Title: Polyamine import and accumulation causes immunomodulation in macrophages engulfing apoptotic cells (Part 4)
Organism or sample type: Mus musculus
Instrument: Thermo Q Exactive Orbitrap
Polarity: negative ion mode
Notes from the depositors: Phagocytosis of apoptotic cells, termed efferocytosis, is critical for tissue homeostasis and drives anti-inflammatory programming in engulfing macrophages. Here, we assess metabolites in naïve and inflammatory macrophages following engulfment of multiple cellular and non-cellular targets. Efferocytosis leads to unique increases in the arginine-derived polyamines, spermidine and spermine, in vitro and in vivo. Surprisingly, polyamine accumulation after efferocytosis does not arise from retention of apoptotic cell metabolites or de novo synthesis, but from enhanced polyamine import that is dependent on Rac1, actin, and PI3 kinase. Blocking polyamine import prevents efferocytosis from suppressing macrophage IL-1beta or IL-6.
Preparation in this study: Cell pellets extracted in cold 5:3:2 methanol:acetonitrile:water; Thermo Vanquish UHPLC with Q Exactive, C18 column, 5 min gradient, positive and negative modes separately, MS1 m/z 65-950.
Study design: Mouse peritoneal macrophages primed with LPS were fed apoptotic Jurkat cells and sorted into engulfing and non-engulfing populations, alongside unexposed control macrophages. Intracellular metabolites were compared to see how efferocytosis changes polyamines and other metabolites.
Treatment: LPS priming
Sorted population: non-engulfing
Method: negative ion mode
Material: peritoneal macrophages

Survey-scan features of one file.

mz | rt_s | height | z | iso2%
199.096 | 3 | 4.3e3 | - | -
88.998 | 4 | 5.0e3 | - | -
91.029 | 4 | 1.7e5 | - | -
83.026 | 5 | 1.3e4 | - | -
129.004 | 5 | 5.4e3 | - | -
164.977 | 5 | 4.0e3 | - | -
124.003 | 5 | 1.5e4 | - | -
138.018 | 6 | 1.5e4 | - | -
131.035 | 6 | 6.4e3 | - | -
186.076 | 6 | 5.6e3 | - | -
143.006 | 6 | 6.5e3 | - | -
157.920 | 6 | 6.1e3 | - | -
118.991 | 6 | 5.7e3 | - | -
142.948 | 7 | 4.8e3 | - | -
173.046 | 7 | 4.7e3 | - | -
106.048 | 7 | 5.7e3 | - | -
186.953 | 7 | 5.6e3 | - | -
130.982 | 7 | 4.5e3 | - | -
133.981 | 8 | 6.5e3 | - | -
235.973 | 8 | 6.0e3 | - | -
272.883 | 8 | 5.4e3 | - | -
91.029 | 8 | 1.8e5 | - | -
189.077 | 8 | 6.1e3 | - | -
145.050 | 9 | 1.8e4 | - | -
138.018 | 9 | 1.6e4 | - | -
136.931 | 9 | 7.2e3 | - | -
115.029 | 9 | 5.5e3 | - | -
92.010 | 9 | 5.3e3 | - | -
138.055 | 9 | 5.0e3 | - | -
167.045 | 9 | 6.4e3 | - | -
143.020 | 9 | 5.5e3 | - | -
178.942 | 9 | 5.3e3 | - | -
149.054 | 9 | 4.5e3 | - | -
150.997 | 10 | 6.1e3 | - | -
135.038 | 10 | 5.1e3 | - | -
213.149 | 10 | 4.3e3 | - | -
161.011 | 10 | 4.6e3 | - | -
88.998 | 11 | 6.1e3 | - | -
139.039 | 11 | 7.6e3 | - | -
111.027 | 12 | 6.0e3 | - | -
126.066 | 12 | 4.8e3 | - | -
133.922 | 12 | 5.3e3 | - | -
196.868 | 12 | 4.9e3 | - | -
96.976 | 12 | 2.1e4 | - | -
136.897 | 12 | 6.0e3 | - | -
129.074 | 12 | 5.3e3 | - | -
138.018 | 13 | 1.7e4 | - | -
129.065 | 13 | 5.8e3 | - | -
199.097 | 13 | 4.9e3 | - | -
147.055 | 13 | 5.5e3 | - | -
108.008 | 14 | 6.4e3 | - | -
194.056 | 14 | 6.2e3 | - | -
256.846 | 14 | 6.1e3 | - | -
152.082 | 14 | 5.2e3 | - | -
284.990 | 14 | 4.4e3 | - | -
176.034 | 14 | 5.1e3 | - | -
177.040 | 14 | 4.6e3 | - | -
126.934 | 16 | 7.1e3 | - | -
189.077 | 16 | 6.8e3 | - | -
221.957 | 16 | 5.3e3 | - | -
155.106 | 16 | 5.1e3 | - | -
198.965 | 16 | 4.8e3 | - | -
161.011 | 16 | 5.6e3 | - | -
201.905 | 17 | 7.8e3 | - | -
154.995 | 17 | 6.0e3 | - | -
96.983 | 17 | 5.0e3 | - | -
174.985 | 17 | 6.7e3 | - | -
197.042 | 17 | 5.4e3 | - | -
143.006 | 17 | 5.3e3 | - | -
123.030 | 17 | 5.0e3 | - | -
135.038 | 17 | 4.9e3 | - | -
138.018 | 18 | 1.7e4 | - | -
133.981 | 18 | 6.4e3 | - | -
97.011 | 18 | 5.2e3 | - | -
220.959 | 18 | 6.0e3 | - | -
138.055 | 18 | 5.7e3 | - | -
184.097 | 18 | 4.9e3 | - | -
187.061 | 18 | 4.7e3 | - | -
124.003 | 19 | 1.7e4 | - | -
145.050 | 19 | 1.6e4 | - | -
168.972 | 19 | 6.6e3 | - | -
178.942 | 19 | 5.7e3 | - | -
117.931 | 19 | 5.2e3 | - | -
142.982 | 19 | 4.9e3 | - | -
78.984 | 19 | 6.8e3 | - | -
116.934 | 19 | 4.8e3 | - | -
145.069 | 19 | 4.7e3 | - | -
235.973 | 20 | 6.8e3 | - | -
157.010 | 20 | 6.0e3 | - | -
220.913 | 20 | 5.8e3 | - | -
143.020 | 20 | 4.5e3 | - | -
158.089 | 20 | 4.3e3 | - | -
116.938 | 21 | 5.2e3 | - | -
122.974 | 21 | 5.0e3 | - | -
155.106 | 21 | 4.7e3 | - | -
119.984 | 21 | 4.3e3 | - | -
152.885 | 21 | 4.2e3 | - | -
124.998 | 22 | 5.2e3 | - | -
162.030 | 23 | 6.8e3 | - | -
197.042 | 23 | 4.7e3 | - | -
124.003 | 23 | 1.4e4 | - | -
171.001 | 23 | 5.7e3 | - | -
111.038 | 24 | 5.3e3 | - | -
94.976 | 24 | 4.0e3 | - | -
115.029 | 24 | 4.8e3 | - | -
123.030 | 24 | 4.2e3 | - | -
173.055 | 24 | 4.0e3 | - | -
181.008 | 25 | 6.3e3 | - | -
136.990 | 25 | 4.9e3 | - | -
96.983 | 25 | 4.9e3 | - | -
126.995 | 25 | 4.1e3 | - | -
186.953 | 25 | 7.0e3 | - | -
149.059 | 25 | 6.3e3 | - | -
220.959 | 25 | 6.2e3 | - | -
118.991 | 25 | 5.3e3 | - | -
200.910 | 25 | 5.3e3 | - | -
164.034 | 25 | 4.8e3 | - | -
164.926 | 26 | 7.0e3 | - | -
213.149 | 27 | 5.5e3 | - | -
116.924 | 27 | 3.0e4 | - | -
238.953 | 27 | 7.0e3 | - | -
137.071 | 27 | 6.5e3 | - | -
166.956 | 27 | 6.0e3 | - | -
184.097 | 27 | 5.3e3 | - | -
155.081 | 27 | 5.1e3 | - | -
227.201 | 28 | 6.0e3 | - | -
137.046 | 28 | 7.7e3 | - | -
154.086 | 28 | 5.5e3 | - | -
220.913 | 28 | 5.5e3 | - | -
116.985 | 28 | 5.2e3 | - | -
178.942 | 28 | 5.2e3 | - | -
236.970 | 28 | 5.1e3 | - | -
97.011 | 28 | 5.0e3 | - | -
168.972 | 29 | 7.1e3 | - | -
101.982 | 29 | 6.9e3 | - | -
191.056 | 29 | 6.7e3 | - | -
124.003 | 29 | 1.7e4 | - | -
155.106 | 29 | 6.0e3 | - | -
83.995 | 29 | 5.3e3 | - | -
145.050 | 30 | 1.4e4 | - | -
365.987 | 31 | 9.3e4 | - | -
464.972 | 31 | 6.4e4 | - | -
446.928 | 31 | 5.1e4 | - | -
408.977 | 31 | 3.8e4 | - | -
118.941 | 31 | 3.5e4 | - | -
436.971 | 31 | 2.1e4 | - | -
692.014 | 31 | 6.0e4 | - | -
718.990 | 31 | 5.0e4 | - | -
716.995 | 31 | 4.9e4 | - | -
694.009 | 31 | 4.1e4 | - | -
700.006 | 31 | 3.3e4 | - | -
299.008 | 31 | 2.9e4 | - | -
100.932 | 31 | 1.4e4 | - | -
512.021 | 31 | 1.8e5 | - | -
302.005 | 31 | 1.5e5 | - | -
173.496 | 31 | 1.5e5 | - | -
354.993 | 31 | 1.2e5 | - | -
513.019 | 31 | 1.2e5 | 2 | -
290.005 | 31 | 6.5e4 | - | -
260.011 | 31 | 4.9e4 | - | -
523.012 | 31 | 2.9e4 | - | -
76.002 | 31 | 2.9e4 | - | -
430.955 | 31 | 2.4e4 | - | -
86.751 | 31 | 2.4e4 | - | -
258.015 | 32 | 1.4e5 | - | -
341.999 | 32 | 1.2e5 | - | -
356.992 | 32 | 1.0e5 | - | -
504.033 | 32 | 9.6e4 | 2 | -
441.983 | 32 | 6.9e4 | - | -
340.021 | 32 | 6.3e4 | - | -
512.522 | 32 | 5.5e4 | - | -
304.000 | 32 | 5.4e4 | - | -
792.990 | 32 | 5.3e4 | - | -
794.986 | 32 | 5.0e4 | - | -
674.037 | 32 | 4.7e4 | - | -
175.495 | 32 | 4.7e4 | - | -
562.509 | 32 | 3.7e4 | - | -
292.000 | 32 | 3.5e4 | - | -
361.019 | 32 | 3.5e4 | - | -
348.976 | 32 | 3.0e4 | - | -
305.069 | 32 | 2.8e4 | - | -
721.068 | 32 | 2.2e4 | - | -
178.972 | 32 | 9.3e4 | - | -
561.009 | 32 | 6.1e4 | - | -
552.525 | 32 | 6.1e4 | - | -
775.017 | 32 | 1.8e5 | 1 | 44
872.993 | 32 | 5.0e4 | - | -
539.948 | 32 | 3.6e4 | - | -
546.967 | 33 | 1.5e5 | - | -
318.511 | 33 | 9.1e4 | - | -
779.026 | 33 | 7.3e4 | - | -
183.516 | 33 | 6.0e4 | - | -
211.987 | 33 | 4.9e4 | - | -
177.991 | 33 | 4.8e4 | - | -
797.000 | 33 | 4.5e4 | - | -
420.926 | 33 | 3.8e4 | - | -
877.002 | 33 | 3.8e4 | - | -
216.070 | 33 | 3.4e4 | - | -
494.048 | 33 | 1.7e5 | 2 | -
855.021 | 33 | 1.7e5 | 1 | -
552.024 | 33 | 1.5e5 | 1 | 54
592.025 | 33 | 1.4e5 | 2 | -
98.965 | 33 | 1.2e5 | - | -
156.022 | 33 | 1.0e5 | - | -
238.891 | 33 | 7.9e4 | - | -
681.050 | 33 | 7.6e4 | - | -
562.009 | 33 | 6.0e4 | - | -
172.008 | 33 | 6.0e4 | - | -
391.008 | 33 | 5.7e4 | - | -
327.014 | 33 | 5.7e4 | - | -
335.047 | 33 | 5.7e4 | - | -
339.013 | 33 | 5.5e4 | - | -
192.957 | 33 | 5.3e4 | - | -
176.992 | 33 | 5.1e4 | - | -
313.052 | 33 | 5.0e4 | - | -
563.013 | 33 | 4.9e4 | - | -
196.975 | 33 | 4.7e4 | - | -
244.001 | 33 | 4.6e4 | - | -
169.976 | 33 | 4.2e4 | - | -
263.010 | 33 | 3.4e4 | - | -
543.958 | 33 | 1.6e5 | - | -
130.956 | 33 | 1.1e5 | - | -
338.016 | 33 | 1.0e5 | - | -
430.999 | 33 | 9.0e4 | - | -
365.006 | 33 | 8.5e4 | - | -
176.825 | 33 | 6.6e4 | - | -
380.015 | 33 | 6.1e4 | - | -
143.081 | 33 | 6.0e4 | - | -
379.971 | 33 | 5.8e4 | - | -
438.917 | 33 | 4.9e4 | - | -
892.967 | 33 | 4.9e4 | - | -
910.939 | 33 | 4.5e4 | - | -
610.998 | 33 | 4.5e4 | - | -
345.024 | 33 | 4.4e4 | - | -
495.470 | 33 | 3.8e4 | - | -
82.258 | 33 | 3.7e4 | - | -
668.973 | 33 | 3.5e4 | - | -
144.029 | 33 | 3.5e4 | - | -
494.969 | 34 | 1.8e5 | - | -
284.032 | 34 | 1.3e5 | - | -
160.024 | 34 | 1.3e5 | - | -
396.991 | 34 | 1.3e5 | - | -
280.962 | 34 | 1.2e5 | - | -
464.953 | 34 | 1.2e5 | - | -
454.967 | 34 | 1.1e5 | 1 | -
427.926 | 34 | 8.9e4 | - | -
500.931 | 34 | 8.8e4 | - | -
402.953 | 34 | 7.9e4 | - | -
427.508 | 34 | 7.7e4 | - | -
299.019 | 34 | 7.6e4 | - | -
72.771 | 34 | 7.4e4 | - | -
446.900 | 34 | 6.4e4 | - | -
397.911 | 34 | 5.3e4 | - | -
659.988 | 34 | 5.2e4 | - | -
187.071 | 34 | 5.0e4 | - | -
173.830 | 34 | 4.7e4 | - | -
154.917 | 34 | 4.5e4 | - | -
175.024 | 34 | 4.3e4 | - | -
502.927 | 34 | 4.2e4 | - | -
544.877 | 34 | 3.7e4 | - | -
387.005 | 34 | 3.5e4 | - | -
118.013 | 34 | 3.5e4 | - | -
116.971 | 34 | 2.7e4 | - | -
353.995 | 34 | 1.8e5 | - | -
660.907 | 34 | 1.8e5 | 1 | -
130.050 | 34 | 1.7e5 | - | -
329.950 | 34 | 1.2e5 | - | -
168.005 | 34 | 1.1e5 | - | -
758.884 | 34 | 8.0e4 | - | -
330.861 | 34 | 8.0e4 | - | -
552.943 | 34 | 7.7e4 | - | -
592.945 | 34 | 7.7e4 | - | -
447.978 | 34 | 7.4e4 | - | -
378.938 | 34 | 7.4e4 | - | -
152.985 | 34 | 7.3e4 | - | -
138.969 | 34 | 6.3e4 | - | -
330.094 | 34 | 5.7e4 | - | -
405.978 | 34 | 4.9e4 | - | -
190.855 | 34 | 4.0e4 | - | -
544.039 | 34 | 3.6e4 | - | -
98.963 | 34 | 3.1e4 | - | -
359.049 | 34 | 2.8e4 | - | -
389.050 | 34 | 1.8e5 | - | -
245.077 | 34 | 1.8e5 | - | -
98.954 | 34 | 1.8e5 | - | -
147.029 | 34 | 1.7e5 | - | -
174.828 | 34 | 1.6e5 | - | -
112.936 | 34 | 1.1e5 | - | -
387.044 | 34 | 1.1e5 | - | -
123.042 | 34 | 1.0e5 | - | -
165.514 | 34 | 8.7e4 | - | -
216.918 | 34 | 8.7e4 | - | -
192.022 | 34 | 7.9e4 | - | -
503.955 | 34 | 6.8e4 | - | -
88.039 | 34 | 6.7e4 | - | -
145.539 | 34 | 5.6e4 | - | -
247.093 | 34 | 5.6e4 | - | -
229.011 | 34 | 5.5e4 | - | -
306.844 | 34 | 4.7e4 | - | -
117.029 | 34 | 3.9e4 | - | -
518.902 | 34 | 3.8e4 | - | -
190.038 | 34 | 3.7e4 | - | -
520.899 | 34 | 2.8e4 | - | -
172.027 | 35 | 7.6e4 | - | -
856.860 | 35 | 7.3e4 | - | -
448.973 | 35 | 7.3e4 | - | -
115.002 | 35 | 6.7e4 | - | -
129.869 | 35 | 6.2e4 | - | -
164.022 | 35 | 5.9e4 | - | -
580.902 | 35 | 5.4e4 | - | -
196.932 | 35 | 4.7e4 | - | -
642.853 | 35 | 4.4e4 | - | -
680.876 | 35 | 4.3e4 | - | -
389.929 | 35 | 6.4e4 | - | -
876.831 | 35 | 4.2e4 | - | -
476.915 | 35 | 1.5e5 | - | -
678.880 | 35 | 1.4e5 | - | -
776.857 | 35 | 1.3e5 | - | -
525.903 | 35 | 5.0e4 | - | -
778.853 | 35 | 5.0e4 | - | -
495.888 | 35 | 4.6e4 | - | -
402.994 | 35 | 3.8e4 | - | -
720.937 | 36 | 1.3e5 | - | -
368.843 | 36 | 1.0e5 | - | -
644.943 | 36 | 9.7e4 | - | -
312.859 | 36 | 7.5e4 | - | -
536.894 | 36 | 6.3e4 | - | -
874.833 | 36 | 6.0e4 | - | -
487.906 | 36 | 5.6e4 | - | -
623.963 | 36 | 4.4e4 | - | -
149.008 | 36 | 4.4e4 | - | -
313.044 | 36 | 3.7e4 | - | -
662.746 | 36 | 3.4e4 | - | -
593.865 | 36 | 3.2e4 | - | -
542.372 | 36 | 2.8e4 | - | -
124.965 | 36 | 1.4e5 | - | -
642.929 | 36 | 1.3e5 | - | -
111.007 | 36 | 8.2e4 | - | -
449.974 | 36 | 6.4e4 | - | -
564.770 | 36 | 4.9e4 | - | -
451.972 | 36 | 4.4e4 | - | -
760.723 | 36 | 2.5e4 | - | -
129.029 | 36 | 1.7e5 | - | -
294.927 | 36 | 1.6e5 | - | -
137.890 | 36 | 1.4e5 | - | -
548.805 | 36 | 1.3e5 | - | -
722.777 | 36 | 1.2e5 | - | -
744.759 | 36 | 1.2e5 | - | -
564.938 | 36 | 1.0e5 | - | -
586.853 | 36 | 9.9e4 | - | -
140.045 | 36 | 8.9e4 | - | -
662.915 | 36 | 8.5e4 | - | -
304.846 | 36 | 8.5e4 | - | -
259.022 | 36 | 8.0e4 | - | -
266.967 | 36 | 7.9e4 | - | -
138.030 | 36 | 7.6e4 | - | -
197.894 | 36 | 7.5e4 | - | -
106.013 | 36 | 7.4e4 | - | -
738.910 | 36 | 7.3e4 | - | -
254.913 | 36 | 6.6e4 | - | -
760.890 | 36 | 5.5e4 | - | -
176.022 | 36 | 5.4e4 | - | -
150.030 | 36 | 5.4e4 | - | -
84.019 | 36 | 3.4e4 | - | -
153.029 | 36 | 3.4e4 | - | -
166.061 | 36 | 3.3e4 | - | -
171.040 | 36 | 3.2e4 | - | -
181.001 | 36 | 2.7e4 | - | -
136.946 | 37 | 1.4e5 | - | -
646.782 | 37 | 1.3e5 | - | -
134.936 | 37 | 1.0e5 | - | -
608.836 | 37 | 9.3e4 | - | -
149.011 | 37 | 7.4e4 | - | -
163.024 | 37 | 6.2e4 | - | -
188.858 | 37 | 6.0e4 | - | -
355.984 | 37 | 5.9e4 | - | -
159.964 | 37 | 5.8e4 | - | -
188.022 | 37 | 5.6e4 | - | -
164.045 | 37 | 5.5e4 | - | -
126.029 | 37 | 5.0e4 | - | -
167.835 | 37 | 4.5e4 | - | -
118.997 | 37 | 4.3e4 | - | -
139.014 | 37 | 3.8e4 | - | -
79.965 | 37 | 3.8e4 | - | -
450.972 | 37 | 3.8e4 | - | -
88.986 | 37 | 1.8e5 | - | -
161.011 | 37 | 1.0e5 | - | -
246.982 | 37 | 7.1e4 | - | -
130.021 | 37 | 4.6e4 | - | -
169.833 | 37 | 4.6e4 | - | -
91.989 | 37 | 4.4e4 | - | -
254.902 | 37 | 1.7e5 | - | -
134.937 | 37 | 1.2e5 | - | -
99.924 | 37 | 1.1e5 | - | -
127.942 | 37 | 7.9e4 | - | -
252.857 | 38 | 1.8e5 | - | -
106.921 | 38 | 1.6e5 | - | -
165.836 | 38 | 1.5e5 | - | -
163.839 | 38 | 1.4e5 | - | -
260.862 | 38 | 1.7e5 | - | -
